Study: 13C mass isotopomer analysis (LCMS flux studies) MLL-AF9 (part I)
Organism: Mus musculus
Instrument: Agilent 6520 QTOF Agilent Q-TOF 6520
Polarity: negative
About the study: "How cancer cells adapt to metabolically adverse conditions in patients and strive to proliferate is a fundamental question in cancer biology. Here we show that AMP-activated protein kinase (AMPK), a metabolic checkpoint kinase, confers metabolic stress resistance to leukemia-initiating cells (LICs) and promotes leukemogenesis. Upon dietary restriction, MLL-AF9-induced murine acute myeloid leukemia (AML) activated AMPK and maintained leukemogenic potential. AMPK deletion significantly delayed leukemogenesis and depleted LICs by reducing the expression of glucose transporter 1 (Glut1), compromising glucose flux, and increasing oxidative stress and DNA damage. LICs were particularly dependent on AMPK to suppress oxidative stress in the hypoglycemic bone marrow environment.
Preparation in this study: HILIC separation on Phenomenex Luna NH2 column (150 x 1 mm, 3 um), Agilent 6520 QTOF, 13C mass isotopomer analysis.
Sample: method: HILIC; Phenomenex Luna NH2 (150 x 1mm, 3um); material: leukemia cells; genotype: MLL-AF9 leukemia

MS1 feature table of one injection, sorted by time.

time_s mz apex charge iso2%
178 541.225 3.6e3 - -
178 504.306 3.1e3 1 -
178 704.484 2.2e3 - -
178 321.171 1.8e3 - -
178 937.568 1.3e3 - -
178 534.247 1.2e3 - -
179 536.247 3.8e3 - -
179 516.339 1.7e3 - -
179 683.565 1.4e3 - -
179 735.496 1.4e3 - -
179 388.251 1.2e3 - -
179 291.196 1.2e3 - -
179 779.495 1.2e3 - -
180 490.331 3.4e3 1 23
180 604.459 3.1e3 1 -
180 691.453 3.1e3 - -
180 506.323 2.9e3 - -
180 915.584 2.9e3 1 -
180 899.592 1.9e3 1 -
180 941.595 1.3e3 - -
180 518.280 1.3e3 - -
181 873.575 4.0e3 1 -
181 943.615 2.8e3 1 -
181 959.609 2.3e3 - -
181 939.581 2.1e3 1 -
181 239.237 1.8e3 - -
181 422.266 1.6e3 - -
181 552.217 1.4e3 - -
181 542.243 1.3e3 - -
182 196.037 4.9e3 - -
182 889.568 3.6e3 1 -
182 730.491 3.5e3 - -
182 901.607 2.6e3 1 36
182 327.031 2.6e3 - -
182 140.011 2.5e3 - -
182 629.530 1.2e3 - -
182 957.592 1.2e3 - -
183 522.271 4.9e3 1 -
183 931.586 1.6e3 1 -
183 562.314 1.4e3 - -
183 705.484 1.3e3 - -
183 875.594 1.2e3 1 -
183 253.216 1.2e3 - -
184 933.594 5.4e3 1 -
184 945.631 3.7e3 1 33
184 466.157 2.2e3 - -
184 322.166 2.1e3 - -
184 517.147 1.5e3 - -
184 955.576 1.3e3 1 -
184 960.612 1.3e3 - -
184 526.213 1.3e3 - -
184 831.284 1.2e3 - -
185 554.238 3.3e3 - -
185 508.335 1.9e3 1 -
185 706.498 1.5e3 - -
185 455.284 1.4e3 - -
185 905.566 1.4e3 - -
186 540.265 5.2e3 - -
186 730.503 3.3e3 - -
186 441.307 1.6e3 - -
186 596.224 1.5e3 - -
186 983.602 1.2e3 - -
187 845.535 5.3e3 1 -
187 539.270 4.3e3 - -
187 618.475 2.6e3 - -
187 497.251 1.6e3 - -
187 277.169 1.4e3 - -
187 271.149 1.4e3 - -
188 808.546 1.9e3 - -
188 712.480 1.5e3 - -
188 818.526 1.4e3 - -
188 286.100 1.2e3 - -
189 355.284 4.1e3 - -
189 424.247 2.7e3 - -
189 209.083 2.3e3 - -
189 734.528 1.5e3 - -
189 877.473 1.2e3 - -
190 249.150 4.5e3 1 -
190 731.496 3.6e3 - -
190 763.509 2.8e3 - -
190 524.281 2.1e3 - -
190 619.466 1.5e3 - -
190 357.288 1.4e3 - -
190 778.525 1.3e3 - -
191 251.095 4.8e3 - -
191 761.517 1.8e3 - -
191 384.260 1.3e3 - -
192 737.492 3.2e3 - -
192 757.509 2.1e3 - -
193 783.530 1.9e3 - -
193 753.528 1.3e3 - -
193 535.343 1.2e3 - -
193 765.402 1.2e3 - -
194 358.241 4.3e3 1 -
194 387.322 1.5e3 - -
194 768.516 1.3e3 - -
195 331.262 4.8e3 1 -
195 328.235 4.3e3 - -
195 370.276 4.2e3 - -
195 365.242 3.3e3 - -
